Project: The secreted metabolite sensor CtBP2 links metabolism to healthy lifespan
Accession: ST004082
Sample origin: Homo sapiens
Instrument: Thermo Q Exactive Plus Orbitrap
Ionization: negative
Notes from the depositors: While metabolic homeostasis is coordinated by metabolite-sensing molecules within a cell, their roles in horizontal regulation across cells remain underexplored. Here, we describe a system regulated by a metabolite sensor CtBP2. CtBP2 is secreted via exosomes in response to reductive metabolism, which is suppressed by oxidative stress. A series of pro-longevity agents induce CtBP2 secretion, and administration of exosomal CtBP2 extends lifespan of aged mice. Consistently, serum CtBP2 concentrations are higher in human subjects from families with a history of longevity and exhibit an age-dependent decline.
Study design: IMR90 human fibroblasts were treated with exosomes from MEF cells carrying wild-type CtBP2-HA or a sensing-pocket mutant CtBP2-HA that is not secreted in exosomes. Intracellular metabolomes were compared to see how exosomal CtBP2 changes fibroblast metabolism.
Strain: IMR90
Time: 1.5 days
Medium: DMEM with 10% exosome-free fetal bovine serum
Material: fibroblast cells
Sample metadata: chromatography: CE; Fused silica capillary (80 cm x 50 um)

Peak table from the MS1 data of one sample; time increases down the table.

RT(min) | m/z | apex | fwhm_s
4.75 | 304.067 | 5.3e4 | 2
4.75 | 318.046 | 5.3e4 | 2
4.75 | 128.035 | 5.3e4 | 2
4.75 | 216.015 | 5.2e4 | 2
4.75 | 331.031 | 5.1e4 | 5
4.75 | 421.062 | 5.0e4 | 4
4.75 | 200.020 | 5.0e4 | 2
4.75 | 333.083 | 5.0e4 | 3
4.75 | 331.067 | 4.8e4 | 3
4.75 | 220.046 | 4.5e4 | 5
4.75 | 348.057 | 4.3e4 | 3
4.75 | 170.009 | 4.3e4 | 2
4.75 | 272.041 | 4.3e4 | 2
4.75 | 306.046 | 4.3e4 | 2
4.75 | 381.067 | 4.2e4 | 5
4.75 | 407.083 | 4.1e4 | 4
4.75 | 379.088 | 4.1e4 | 3
4.75 | 232.010 | 4.0e4 | 2
4.75 | 121.029 | 3.9e4 | 4
4.75 | 178.036 | 3.9e4 | 4
4.75 | 216.051 | 3.8e4 | 4
4.75 | 146.046 | 3.8e4 | 3
4.75 | 381.031 | 3.7e4 | 4
4.75 | 100.040 | 3.7e4 | 2
4.75 | 93.035 | 3.7e4 | 6
4.75 | 208.046 | 3.5e4 | 4
4.75 | 405.067 | 3.4e4 | 2
4.75 | 395.046 | 3.4e4 | 7
4.75 | 439.073 | 3.3e4 | 3
4.75 | 192.015 | 3.3e4 | 4
4.75 | 236.041 | 3.3e4 | 4
4.75 | 83.050 | 3.3e4 | 2
4.75 | 192.051 | 3.1e4 | 5
4.75 | 320.062 | 3.0e4 | 2
4.75 | 278.052 | 2.9e4 | 5
4.75 | 427.073 | 2.8e4 | 5
4.75 | 407.047 | 2.8e4 | 6
4.75 | 277.093 | 2.8e4 | 5
4.75 | 389.036 | 2.7e4 | 6
4.76 | 321.083 | 1.3e5 | 3
4.76 | 319.067 | 1.2e5 | 3
4.76 | 323.098 | 1.2e5 | 7
4.76 | 145.051 | 1.1e5 | 5
4.76 | 337.077 | 1.0e5 | 4
4.76 | 305.088 | 9.5e4 | 2
4.76 | 249.061 | 7.8e4 | 6
4.76 | 233.067 | 6.6e4 | 4
4.76 | 275.077 | 6.2e4 | 3
4.76 | 287.077 | 5.8e4 | 3
4.76 | 232.046 | 5.5e4 | 4
4.76 | 289.093 | 4.9e4 | 3
4.76 | 250.057 | 4.8e4 | 4
4.76 | 263.077 | 4.3e4 | 5
4.76 | 217.072 | 4.3e4 | 4
4.76 | 351.093 | 4.2e4 | 6
4.76 | 199.061 | 3.9e4 | 4
4.76 | 363.093 | 3.8e4 | 4
4.76 | 222.062 | 3.8e4 | 4
4.76 | 411.078 | 3.7e4 | 7
4.76 | 259.082 | 3.3e4 | 3
4.76 | 266.052 | 2.9e4 | 4
4.76 | 409.099 | 2.8e4 | 6
4.76 | 481.120 | 2.3e4 | 3
4.77 | 235.082 | 2.5e4 | 5
4.78 | 162.041 | 4.8e4 | 4
4.78 | 268.067 | 3.0e4 | 2
4.79 | 130.999 | 2.7e5 | 3
4.79 | 195.051 | 2.1e5 | 3
4.79 | 165.040 | 1.9e5 | 3
4.79 | 127.004 | 1.8e5 | 2
4.79 | 223.046 | 1.8e5 | 7
4.79 | 207.051 | 1.8e5 | 8
4.79 | 142.999 | 1.7e5 | 2
4.79 | 154.999 | 1.5e5 | 2
4.79 | 158.993 | 1.5e5 | 4
4.79 | 209.067 | 1.4e5 | 3
4.79 | 146.009 | 1.0e5 | 2
4.79 | 185.009 | 1.0e5 | 3
4.79 | 139.004 | 9.9e4 | 2
4.79 | 148.025 | 7.7e4 | 5
4.79 | 149.045 | 7.6e4 | 6
4.79 | 127.999 | 7.5e4 | 2
4.79 | 100.988 | 7.3e4 | 3
4.79 | 213.004 | 7.0e4 | 3
4.79 | 243.015 | 6.6e4 | 2
4.79 | 232.994 | 4.5e4 | 9
4.79 | 244.994 | 4.5e4 | 3
4.79 | 317.015 | 4.5e4 | 5
4.79 | 337.005 | 2.9e4 | 5
4.79 | 253.020 | 2.7e4 | 5
4.79 | 443.104 | 2.2e4 | 2
4.79 | 287.098 | 2.9e5 | 2
4.79 | 211.082 | 2.8e5 | 2
4.79 | 255.072 | 2.8e5 | 2
4.79 | 271.103 | 1.5e5 | 2
4.79 | 315.093 | 1.3e5 | 4
4.79 | 284.099 | 1.2e5 | 2
4.79 | 375.114 | 1.1e5 | 3
4.79 | 191.056 | 1.0e5 | 7
4.79 | 313.077 | 9.3e4 | 4
4.79 | 389.130 | 9.3e4 | 2
4.79 | 281.051 | 9.2e4 | 5
4.79 | 345.103 | 9.2e4 | 3
4.79 | 331.125 | 7.4e4 | 2
4.79 | 301.114 | 7.0e4 | 3
4.79 | 343.088 | 6.9e4 | 4
4.79 | 316.088 | 6.7e4 | 3
4.79 | 251.077 | 6.5e4 | 6
4.79 | 387.114 | 6.4e4 | 2
4.79 | 267.036 | 6.1e4 | 3
4.79 | 309.046 | 6.0e4 | 3
4.79 | 283.103 | 5.7e4 | 7
4.79 | 239.041 | 5.2e4 | 3
4.79 | 341.072 | 5.1e4 | 4
4.79 | 433.120 | 4.3e4 | 7
4.79 | 371.119 | 4.1e4 | 3
4.79 | 313.114 | 3.8e4 | 3
4.79 | 298.078 | 3.7e4 | 2
4.79 | 226.065 | 3.6e4 | 2
4.79 | 281.015 | 3.4e4 | 3
4.79 | 401.093 | 3.2e4 | 7
4.80 | 269.088 | 2.6e5 | 2
4.80 | 296.135 | 2.5e5 | 2
4.80 | 273.082 | 2.4e5 | 3
4.80 | 179.020 | 1.6e5 | 3
4.80 | 237.025 | 1.1e5 | 4
4.80 | 235.009 | 1.0e5 | 5
4.80 | 299.098 | 1.0e5 | 4
4.80 | 244.067 | 1.0e5 | 3
4.80 | 209.030 | 9.3e4 | 3
4.80 | 300.093 | 9.0e4 | 3
4.80 | 331.088 | 7.2e4 | 3
4.80 | 329.109 | 7.2e4 | 4
4.80 | 359.083 | 4.5e4 | 3
4.80 | 165.004 | 4.3e4 | 3
4.80 | 229.081 | 3.9e4 | 3
4.80 | 325.041 | 3.7e4 | 6
4.80 | 339.020 | 1.9e4 | 5
4.82 | 385.161 | 2.5e5 | 3
4.82 | 290.091 | 1.5e5 | 2
4.82 | 329.072 | 4.6e4 | 4
4.83 | 134.993 | 2.5e5 | 4
4.83 | 330.122 | 1.8e5 | 3
4.83 | 181.066 | 1.5e5 | 2
4.83 | 286.114 | 1.5e5 | 2
4.83 | 78.959 | 1.5e5 | 3
4.83 | 461.127 | 1.4e5 | 2
4.83 | 101.024 | 1.3e5 | 2
4.83 | 396.127 | 1.2e5 | 3
4.83 | 127.051 | 6.2e4 | 3
4.83 | 181.065 | 5.8e4 | 3
4.83 | 161.045 | 5.5e4 | 2
4.83 | 181.049 | 4.3e4 | 3
4.83 | 763.338 | 3.4e4 | 3
4.84 | 96.969 | 1.7e5 | 2
4.84 | 87.009 | 1.4e5 | 3
4.84 | 342.067 | 6.5e4 | 2
4.84 | 159.989 | 4.4e4 | 2
4.84 | 71.910 | 2.7e4 | 3
4.84 | 248.989 | 1.4e4 | 3
4.85 | 116.072 | 1.5e5 | 4
4.85 | 666.019 | 2.8e4 | 3
4.85 | 239.077 | 2.0e4 | 4
4.85 | 88.988 | 2.7e5 | 2
4.85 | 88.040 | 1.1e5 | 6
4.85 | 232.970 | 1.5e4 | 5
4.85 | 209.066 | 7.0e3 | 3
4.86 | 447.099 | 5.6e3 | 2
4.87 | 118.051 | 2.0e5 | 4
4.87 | 74.025 | 1.7e5 | 2
4.87 | 225.061 | 7.4e3 | 3
4.87 | 283.067 | 6.4e3 | 3
4.88 | 78.959 | 2.6e5 | 4
4.88 | 116.072 | 2.5e5 | 2
4.88 | 127.051 | 3.8e4 | 2
4.89 | 142.066 | 9.0e3 | 4
4.89 | 176.936 | 6.9e3 | 4
4.89 | 426.161 | 6.7e3 | 4
4.89 | 140.012 | 5.7e3 | 4
4.89 | 397.130 | 5.2e3 | 4
4.90 | 74.025 | 2.0e5 | 3
4.90 | 148.044 | 1.2e5 | 5
4.90 | 312.025 | 2.7e4 | 4
4.90 | 75.561 | 1.1e4 | 3
4.90 | 507.979 | 5.9e3 | 4
4.91 | 214.048 | 2.7e5 | 4
4.91 | 118.998 | 1.5e5 | 2
4.91 | 134.993 | 3.5e4 | 2
4.91 | 116.050 | 2.4e4 | 4
4.91 | 108.012 | 1.5e4 | 4
4.91 | 101.024 | 1.3e4 | 7
4.91 | 214.960 | 6.1e3 | 5
4.91 | 592.081 | 5.2e3 | 3
4.92 | 203.082 | 2.1e5 | 4
4.92 | 377.025 | 6.1e4 | 11
4.92 | 304.044 | 1.1e4 | 3
4.92 | 360.117 | 9.0e3 | 3
4.92 | 161.045 | 7.5e3 | 3
4.92 | 410.002 | 6.6e3 | 3
4.92 | 494.104 | 5.2e3 | 4
